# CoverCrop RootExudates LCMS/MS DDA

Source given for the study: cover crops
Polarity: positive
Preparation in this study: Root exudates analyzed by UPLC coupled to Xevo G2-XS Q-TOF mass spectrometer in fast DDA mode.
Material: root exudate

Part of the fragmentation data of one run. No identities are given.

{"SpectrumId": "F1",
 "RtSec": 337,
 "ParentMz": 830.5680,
 "mz_array": [193.126, 264.093, 325.116, 541.806, 571.573, 701.293, 788.298, 790.779, 822.330, 830.570],
 "intensity_array": [1, 2, 1, 2, 1, 1, 2, 1, 1, 100]}

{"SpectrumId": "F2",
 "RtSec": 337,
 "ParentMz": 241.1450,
 "mz_array": [158.092, 171.107, 172.109, 197.117, 198.127, 211.134, 212.142, 225.147, 226.070, 226.152],
 "intensity_array": [19, 18, 15, 18, 17, 100, 35, 29, 19, 21]}

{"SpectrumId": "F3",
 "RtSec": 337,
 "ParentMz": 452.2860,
 "mz_array": [95.062, 110.072, 130.048, 156.078, 275.118, 388.294, 406.314, 407.308, 408.151, 421.134],
 "intensity_array": [14, 19, 15, 65, 13, 18, 100, 16, 13, 13]}

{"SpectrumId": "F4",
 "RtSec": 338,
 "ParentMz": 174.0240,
 "mz_array": [103.042, 103.050, 104.027, 115.043, 115.050, 128.066, 131.037, 142.078, 143.035, 144.042],
 "intensity_array": [100, 22, 22, 69, 14, 18, 24, 21, 29, 14]}

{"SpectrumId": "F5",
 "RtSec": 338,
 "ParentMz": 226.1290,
 "mz_array": [157.089, 170.098, 182.098, 183.107, 184.115, 196.112, 197.120, 210.129, 211.135, 212.141],
 "intensity_array": [7, 8, 34, 8, 8, 81, 32, 100, 87, 15]}

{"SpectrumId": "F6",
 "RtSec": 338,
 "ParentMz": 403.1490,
 "mz_array": [130.068, 155.074, 167.076, 198.102, 199.112, 246.116, 259.123, 283.124, 284.134, 328.169],
 "intensity_array": [29, 82, 46, 28, 85, 100, 38, 28, 44, 50]}

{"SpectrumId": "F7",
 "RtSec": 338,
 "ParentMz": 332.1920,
 "mz_array": [103.055, 120.080, 131.048, 146.098, 149.061, 192.102, 240.115, 275.117, 286.221, 314.215],
 "intensity_array": [34, 53, 53, 100, 41, 63, 25, 44, 69, 32]}

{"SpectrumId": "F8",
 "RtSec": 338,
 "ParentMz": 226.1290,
 "mz_array": [157.090, 170.093, 171.111, 182.096, 183.104, 196.113, 197.118, 210.127, 210.137, 211.136],
 "intensity_array": [24, 9, 8, 19, 7, 100, 9, 52, 14, 52]}

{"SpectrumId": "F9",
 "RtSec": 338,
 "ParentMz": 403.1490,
 "mz_array": [130.066, 155.073, 167.072, 198.105, 199.110, 246.116, 259.123, 284.129, 328.163, 328.178],
 "intensity_array": [24, 63, 24, 29, 44, 100, 40, 34, 21, 16]}

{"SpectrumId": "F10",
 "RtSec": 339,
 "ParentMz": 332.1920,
 "mz_array": [103.061, 120.078, 120.086, 131.050, 135.081, 146.096, 192.104, 228.183, 286.223, 314.212],
 "intensity_array": [42, 32, 27, 37, 27, 100, 69, 28, 36, 54]}

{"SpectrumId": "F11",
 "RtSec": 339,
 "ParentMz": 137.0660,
 "mz_array": [77.040, 79.057, 80.063, 91.054, 91.059, 104.063, 107.046, 107.054, 121.067, 122.072],
 "intensity_array": [49, 43, 21, 21, 67, 24, 100, 59, 26, 37]}

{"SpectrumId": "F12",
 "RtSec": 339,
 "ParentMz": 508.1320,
 "mz_array": [114.092, 303.113, 314.075, 315.083, 316.087, 346.101, 347.103, 398.948, 477.138],
 "intensity_array": [3, 3, 2, 100, 14, 75, 14, 2, 4]}

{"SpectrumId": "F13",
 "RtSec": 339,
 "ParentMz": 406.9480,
 "mz_array": [100.114, 114.091, 114.100, 125.142, 143.062, 185.081, 196.176, 326.281, 389.190, 390.200],
 "intensity_array": [25, 100, 22, 17, 22, 27, 29, 17, 19, 17]}

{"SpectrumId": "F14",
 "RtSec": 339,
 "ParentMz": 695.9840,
 "mz_array": [341.243, 510.882, 566.932, 567.421, 623.974, 630.952, 630.973, 686.990, 687.490, 687.508],
 "intensity_array": [32, 35, 37, 28, 58, 33, 29, 66, 100, 30]}

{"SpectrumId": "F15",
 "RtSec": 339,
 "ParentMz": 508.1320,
 "mz_array": [266.209, 303.115, 314.076, 315.084, 316.087, 346.101, 347.106, 477.139],
 "intensity_array": [2, 2, 6, 100, 16, 85, 12, 5]}

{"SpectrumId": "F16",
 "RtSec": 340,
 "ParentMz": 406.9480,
 "mz_array": [114.092, 136.121, 166.126, 210.147, 228.165, 233.154, 268.225, 347.199, 348.171, 364.168],
 "intensity_array": [100, 20, 26, 41, 22, 25, 31, 24, 23, 23]}

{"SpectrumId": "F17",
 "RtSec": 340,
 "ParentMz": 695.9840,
 "mz_array": [212.042, 228.160, 510.389, 544.691, 566.932, 630.449, 686.990, 687.474, 687.503, 695.986],
 "intensity_array": [15, 18, 26, 14, 14, 20, 21, 31, 54, 100]}

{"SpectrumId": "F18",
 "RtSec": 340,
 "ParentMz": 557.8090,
 "mz_array": [89.058, 89.064, 133.082, 133.088, 144.077, 144.086, 160.080, 166.087, 177.115, 221.145],
 "intensity_array": [37, 32, 38, 30, 100, 27, 27, 42, 47, 24]}

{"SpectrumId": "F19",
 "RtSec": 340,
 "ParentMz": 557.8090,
 "mz_array": [89.060, 133.087, 144.077, 166.084, 166.092, 188.102, 188.110, 221.135, 347.115, 557.802],
 "intensity_array": [79, 67, 100, 17, 20, 35, 17, 27, 16, 41]}

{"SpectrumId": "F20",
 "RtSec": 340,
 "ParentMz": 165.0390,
 "mz_array": [77.046, 91.060, 115.055, 116.056, 117.070, 119.059, 139.054, 139.064, 163.050, 163.057],
 "intensity_array": [32, 18, 46, 16, 9, 17, 100, 85, 37, 70]}

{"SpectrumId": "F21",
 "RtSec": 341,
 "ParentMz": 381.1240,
 "mz_array": [100.111, 120.044, 148.117, 175.161, 243.119, 243.133, 344.177, 350.212, 363.274, 364.214],
 "intensity_array": [18, 19, 25, 23, 100, 48, 18, 23, 23, 32]}

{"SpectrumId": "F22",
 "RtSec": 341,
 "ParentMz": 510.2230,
 "mz_array": [100.113, 137.063, 144.113, 277.181, 278.181, 351.217, 352.222, 431.182, 462.862, 492.242],
 "intensity_array": [6, 12, 6, 100, 12, 45, 12, 8, 5, 5]}

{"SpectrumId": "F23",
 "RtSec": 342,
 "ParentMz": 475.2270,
 "mz_array": [156.113, 196.169, 212.173, 286.105, 314.132, 328.087, 358.099, 388.241, 445.339, 457.329],
 "intensity_array": [54, 71, 45, 66, 52, 48, 100, 51, 59, 57]}

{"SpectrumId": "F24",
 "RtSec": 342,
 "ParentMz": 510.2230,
 "mz_array": [277.180, 278.184, 288.146, 351.207, 351.224, 352.221, 431.182, 432.177, 467.246, 510.230],
 "intensity_array": [100, 22, 7, 11, 19, 7, 13, 6, 6, 9]}

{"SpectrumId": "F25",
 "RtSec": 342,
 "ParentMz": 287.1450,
 "mz_array": [175.052, 176.054, 176.070, 190.069, 190.077, 205.097, 205.136, 257.129, 258.132, 272.156],
 "intensity_array": [53, 5, 3, 19, 45, 35, 5, 100, 18, 22]}

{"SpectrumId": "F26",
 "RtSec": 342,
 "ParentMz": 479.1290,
 "mz_array": [149.024, 189.059, 207.063, 207.072, 215.052, 229.048, 265.108, 266.104, 266.118, 375.105],
 "intensity_array": [7, 6, 6, 4, 4, 3, 100, 6, 4, 3]}

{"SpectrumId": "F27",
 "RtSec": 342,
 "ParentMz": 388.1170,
 "mz_array": [199.093, 227.072, 228.069, 274.133, 326.145, 359.120, 360.152, 361.152, 361.168, 388.115],
 "intensity_array": [3, 6, 3, 4, 5, 3, 100, 14, 12, 6]}

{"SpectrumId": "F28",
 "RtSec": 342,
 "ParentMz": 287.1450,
 "mz_array": [123.054, 164.107, 175.052, 190.074, 205.097, 257.131, 258.126, 258.139, 270.224, 272.153],
 "intensity_array": [4, 4, 49, 44, 34, 100, 4, 9, 4, 15]}

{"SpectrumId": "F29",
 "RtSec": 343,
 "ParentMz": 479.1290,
 "mz_array": [149.025, 160.078, 207.065, 215.051, 229.048, 265.109, 266.112, 375.110, 421.115, 479.123],
 "intensity_array": [6, 2, 17, 3, 2, 100, 7, 3, 3, 3]}

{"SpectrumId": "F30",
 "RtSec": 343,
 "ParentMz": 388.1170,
 "mz_array": [114.089, 162.095, 168.079, 326.147, 347.155, 347.193, 360.151, 361.154, 370.236, 371.278],
 "intensity_array": [11, 7, 6, 9, 6, 8, 100, 34, 6, 7]}

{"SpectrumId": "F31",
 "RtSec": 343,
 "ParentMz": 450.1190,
 "mz_array": [130.060, 162.128, 318.093, 360.100, 360.120, 387.102, 388.113, 403.150, 419.126, 432.295],
 "intensity_array": [15, 16, 19, 21, 100, 31, 14, 14, 24, 17]}

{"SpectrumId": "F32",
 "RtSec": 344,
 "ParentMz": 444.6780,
 "mz_array": [114.091, 130.060, 135.086, 210.151, 215.094, 268.720, 275.115, 276.732, 333.268, 362.149],
 "intensity_array": [100, 40, 63, 49, 29, 22, 32, 49, 29, 33]}

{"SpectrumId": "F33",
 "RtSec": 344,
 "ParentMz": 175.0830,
 "mz_array": [104.053, 115.057, 117.057, 117.068, 119.089, 141.069, 142.083, 145.066, 145.112, 147.120],
 "intensity_array": [40, 36, 26, 24, 25, 22, 100, 51, 20, 26]}

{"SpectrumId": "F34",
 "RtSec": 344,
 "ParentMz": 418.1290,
 "mz_array": [343.124, 344.128, 358.134, 359.137, 360.147, 386.129, 387.137, 387.153, 390.165],
 "intensity_array": [17, 6, 100, 20, 2, 3, 6, 2, 2]}

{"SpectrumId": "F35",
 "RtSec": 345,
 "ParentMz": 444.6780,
 "mz_array": [100.114, 114.088, 114.094, 160.072, 188.076, 209.162, 210.152, 213.201, 266.175, 268.212],
 "intensity_array": [33, 71, 100, 29, 30, 34, 28, 29, 27, 46]}

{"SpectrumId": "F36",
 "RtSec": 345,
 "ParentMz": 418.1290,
 "mz_array": [343.123, 344.130, 358.134, 359.138, 360.150, 386.129, 387.137, 390.162],
 "intensity_array": [24, 5, 100, 24, 3, 5, 8, 2]}

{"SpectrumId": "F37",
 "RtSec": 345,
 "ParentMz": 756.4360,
 "mz_array": [183.155, 268.165, 288.153, 310.181, 353.257, 381.250, 385.211, 386.203, 747.433, 747.462],
 "intensity_array": [14, 23, 9, 6, 9, 6, 100, 10, 6, 11]}

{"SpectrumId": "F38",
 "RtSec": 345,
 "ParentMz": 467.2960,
 "mz_array": [114.092, 160.075, 175.122, 223.133, 243.119, 275.199, 288.127, 293.211, 294.219, 373.240],
 "intensity_array": [19, 24, 43, 36, 18, 14, 13, 100, 36, 12]}

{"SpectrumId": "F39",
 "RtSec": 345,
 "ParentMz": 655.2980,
 "mz_array": [284.237, 346.215, 593.285, 597.302, 607.269, 624.292, 624.318, 625.292, 625.318, 637.463],
 "intensity_array": [13, 12, 39, 16, 15, 100, 21, 63, 28, 23]}

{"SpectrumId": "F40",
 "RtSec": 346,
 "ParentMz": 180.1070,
 "mz_array": [56.967, 98.061, 98.962, 113.038, 128.054, 140.050, 152.060, 152.067, 165.084, 166.063],
 "intensity_array": [61, 72, 40, 29, 30, 59, 100, 59, 43, 46]}

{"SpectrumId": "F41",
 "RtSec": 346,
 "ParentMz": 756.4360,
 "mz_array": [183.153, 268.162, 288.156, 353.260, 381.255, 385.210, 386.217, 612.865, 747.442, 756.445],
 "intensity_array": [30, 20, 11, 13, 18, 100, 12, 9, 9, 10]}

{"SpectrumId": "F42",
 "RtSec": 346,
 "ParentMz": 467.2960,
 "mz_array": [95.055, 114.090, 160.078, 175.121, 255.090, 256.093, 256.107, 293.213, 327.125, 337.224],
 "intensity_array": [23, 26, 100, 31, 27, 20, 19, 62, 24, 19]}

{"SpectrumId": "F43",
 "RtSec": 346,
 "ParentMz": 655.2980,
 "mz_array": [345.207, 454.326, 508.252, 593.288, 594.274, 596.301, 624.294, 625.297, 625.316, 637.457],
 "intensity_array": [15, 10, 20, 16, 15, 10, 100, 30, 11, 9]}

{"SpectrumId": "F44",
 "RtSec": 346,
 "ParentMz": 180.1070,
 "mz_array": [56.967, 91.056, 98.061, 118.075, 140.054, 151.052, 152.060, 152.074, 153.070, 154.065],
 "intensity_array": [31, 38, 27, 43, 51, 36, 100, 31, 53, 29]}

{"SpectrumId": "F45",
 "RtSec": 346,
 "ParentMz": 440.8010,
 "mz_array": [70.068, 114.097, 181.052, 207.105, 210.153, 210.165, 263.080, 265.236, 277.160, 294.195],
 "intensity_array": [40, 69, 100, 31, 46, 35, 46, 27, 32, 28]}

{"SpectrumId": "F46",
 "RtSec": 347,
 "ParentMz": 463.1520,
 "mz_array": [160.074, 160.082, 163.157, 243.099, 243.109, 271.086, 373.150, 381.084, 401.145, 446.297],
 "intensity_array": [100, 79, 35, 87, 72, 58, 37, 31, 35, 33]}

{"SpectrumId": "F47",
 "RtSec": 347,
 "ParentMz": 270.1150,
 "mz_array": [117.061, 145.053, 160.075, 180.084, 181.090, 182.096, 196.081, 196.112, 197.087, 216.081],
 "intensity_array": [16, 15, 14, 49, 100, 41, 11, 10, 11, 13]}

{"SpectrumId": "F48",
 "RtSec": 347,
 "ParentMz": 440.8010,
 "mz_array": [100.112, 114.090, 114.096, 130.047, 131.121, 181.052, 196.172, 209.176, 263.082, 287.083],
 "intensity_array": [28, 35, 47, 26, 25, 67, 31, 28, 100, 27]}

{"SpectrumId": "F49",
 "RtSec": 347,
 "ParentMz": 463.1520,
 "mz_array": [114.097, 137.102, 160.077, 174.101, 268.227, 271.094, 303.122, 399.227, 431.153, 446.301],
 "intensity_array": [67, 46, 80, 58, 65, 100, 54, 87, 45, 71]}

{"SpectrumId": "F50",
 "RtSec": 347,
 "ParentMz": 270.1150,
 "mz_array": [117.063, 145.049, 168.091, 169.086, 180.082, 181.090, 182.096, 196.116, 197.101, 212.111],
 "intensity_array": [14, 12, 12, 13, 59, 100, 39, 15, 12, 21]}

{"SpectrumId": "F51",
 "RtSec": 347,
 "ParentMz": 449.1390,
 "mz_array": [130.062, 145.055, 154.067, 160.076, 167.074, 230.076, 246.121, 259.125, 284.129, 302.088],
 "intensity_array": [27, 27, 33, 45, 100, 36, 34, 44, 37, 28]}

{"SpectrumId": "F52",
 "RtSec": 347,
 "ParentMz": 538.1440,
 "mz_array": [160.082, 268.211, 341.243, 345.093, 346.099, 372.229, 376.113, 377.116, 507.142, 507.163],
 "intensity_array": [5, 3, 3, 100, 21, 3, 92, 15, 6, 5]}

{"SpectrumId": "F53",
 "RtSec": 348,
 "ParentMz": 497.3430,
 "mz_array": [114.091, 114.101, 128.073, 210.148, 248.220, 268.213, 276.729, 296.243, 324.751, 333.783],
 "intensity_array": [100, 38, 25, 47, 23, 42, 41, 54, 35, 28]}

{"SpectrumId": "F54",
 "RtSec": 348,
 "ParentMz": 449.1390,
 "mz_array": [130.056, 145.056, 160.079, 167.072, 243.086, 245.103, 246.112, 283.132, 284.132, 374.156],
 "intensity_array": [33, 26, 100, 37, 31, 47, 32, 37, 27, 35]}

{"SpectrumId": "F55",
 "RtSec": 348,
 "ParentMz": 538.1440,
 "mz_array": [114.092, 160.083, 238.068, 283.211, 345.095, 345.109, 376.115, 377.115, 388.295, 507.143],
 "intensity_array": [12, 8, 7, 6, 100, 22, 79, 21, 7, 9]}

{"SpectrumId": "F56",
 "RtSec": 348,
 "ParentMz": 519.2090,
 "mz_array": [162.056, 165.131, 180.073, 183.139, 208.062, 294.173, 295.170, 455.225, 456.235, 519.212],
 "intensity_array": [18, 11, 14, 15, 19, 100, 11, 15, 10, 12]}

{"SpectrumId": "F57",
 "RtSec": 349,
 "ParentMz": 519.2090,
 "mz_array": [137.133, 147.118, 162.054, 183.140, 208.060, 266.179, 276.166, 294.171, 455.216, 473.231],
 "intensity_array": [12, 22, 18, 20, 10, 11, 10, 100, 11, 11]}

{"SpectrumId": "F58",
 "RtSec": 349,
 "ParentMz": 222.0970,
 "mz_array": [165.071, 166.077, 179.083, 191.076, 205.090, 206.097, 207.104, 208.109, 220.114],
 "intensity_array": [13, 7, 4, 5, 3, 17, 100, 9, 11]}

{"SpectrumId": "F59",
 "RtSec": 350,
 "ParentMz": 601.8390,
 "mz_array": [89.057, 89.062, 133.081, 133.088, 144.072, 144.080, 166.094, 177.119, 188.109, 382.663],
 "intensity_array": [35, 30, 26, 64, 30, 100, 77, 45, 52, 30]}

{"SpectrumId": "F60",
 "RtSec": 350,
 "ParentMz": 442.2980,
 "mz_array": [70.064, 70.072, 112.089, 113.112, 124.047, 145.092, 160.077, 289.176, 306.161, 442.295],
 "intensity_array": [100, 31, 53, 16, 24, 25, 28, 18, 16, 26]}
